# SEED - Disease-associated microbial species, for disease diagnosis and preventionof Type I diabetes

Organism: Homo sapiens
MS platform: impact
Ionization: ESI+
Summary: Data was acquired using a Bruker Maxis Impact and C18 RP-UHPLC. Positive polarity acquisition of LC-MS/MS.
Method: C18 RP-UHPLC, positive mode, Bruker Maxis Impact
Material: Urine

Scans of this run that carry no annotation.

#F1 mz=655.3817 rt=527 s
data = [(166.092,11),(188.107,10),(625.560,10),(642.372,17),(642.539,21),(642.707,18),(642.872,15),(642.972,19),(643.174,28),(643.374,24),(643.568,15),(651.778,36),(651.977,94),(652.178,100),(652.377,66),(652.578,43),(652.780,13),(655.379,13)]

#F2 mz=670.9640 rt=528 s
data = [(133.087,11),(144.080,11),(166.092,12),(177.115,9),(188.107,9),(643.173,13),(643.372,11),(643.570,8),(657.050,16),(657.216,18),(657.377,23),(657.549,16),(660.584,28),(660.783,26),(660.984,23),(661.185,11),(669.388,100),(670.967,75)]

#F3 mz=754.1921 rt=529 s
data = [(133.087,14),(144.079,15),(177.113,16),(221.124,11),(232.132,9),(713.617,10),(713.815,12),(720.915,10),(721.422,14),(731.224,9),(739.832,14),(740.034,19),(740.228,24),(740.435,27),(740.627,9),(751.530,9),(752.445,8),(754.187,100)]

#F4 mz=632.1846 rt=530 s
data = [(89.060,26),(133.087,56),(144.080,45),(166.093,49),(177.113,23),(188.106,38),(613.188,21),(613.350,23),(616.555,69),(616.756,100),(616.959,83),(617.154,54),(617.355,26),(620.358,50),(620.524,71),(620.691,58),(620.859,51),(621.026,41)]

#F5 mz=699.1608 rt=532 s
data = [(144.079,7),(669.388,10),(669.589,16),(669.787,12),(669.990,8),(686.566,8),(686.736,10),(686.998,19),(687.197,31),(687.400,28),(687.603,21),(695.800,45),(696.003,100),(696.204,97),(696.405,62),(696.604,34),(696.805,18),(699.157,27)]

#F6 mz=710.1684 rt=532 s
data = [(144.078,19),(166.091,22),(177.114,23),(669.589,18),(687.195,20),(687.404,24),(687.598,29),(695.803,55),(696.009,100),(696.205,73),(696.408,50),(696.598,43),(706.490,26),(706.824,30),(707.160,23),(707.493,17),(708.575,26),(710.161,81)]

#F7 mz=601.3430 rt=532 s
data = [(133.087,20),(144.079,25),(177.114,16),(188.105,16),(590.337,17),(591.174,24),(591.342,24),(598.344,48),(598.511,76),(598.676,71),(598.844,54),(598.945,68),(599.013,35),(599.146,100),(599.344,83),(599.546,41),(599.746,24),(601.341,16)]

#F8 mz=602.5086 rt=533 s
data = [(89.061,24),(133.087,31),(144.080,30),(166.092,32),(177.114,33),(188.105,34),(590.339,47),(590.534,28),(591.170,55),(591.341,28),(591.505,27),(599.142,100),(599.345,96),(599.545,73),(599.747,31),(599.845,46),(600.089,40),(600.348,38)]

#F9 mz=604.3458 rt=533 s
data = [(89.061,40),(133.086,81),(144.079,84),(166.092,88),(177.114,42),(188.107,55),(584.005,38),(590.335,77),(590.537,59),(590.738,58),(591.004,54),(591.170,100),(591.339,83),(591.504,61),(591.674,47),(601.339,79),(601.676,63),(604.346,62)]

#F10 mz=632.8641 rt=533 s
data = [(133.088,46),(144.078,43),(166.092,40),(177.114,38),(188.106,44),(613.352,42),(616.556,84),(616.753,100),(616.956,95),(617.152,42),(620.357,46),(620.524,85),(620.691,90),(620.857,48),(621.027,29),(630.691,47),(631.028,38),(632.866,47)]

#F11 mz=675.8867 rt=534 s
data = [(133.086,17),(144.079,24),(166.093,16),(177.114,15),(188.106,16),(650.046,14),(651.777,15),(652.177,22),(660.583,49),(660.783,100),(660.982,86),(661.182,39),(661.380,16),(664.549,19),(664.715,18),(664.885,16),(672.225,15),(672.396,19)]

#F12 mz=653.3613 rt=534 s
data = [(133.087,12),(144.077,12),(166.092,17),(628.029,16),(642.369,16),(642.539,19),(642.703,20),(642.868,14),(642.968,16),(643.042,14),(643.169,29),(643.372,21),(643.570,16),(649.874,32),(650.043,28),(650.208,35),(650.376,22),(651.776,100)]
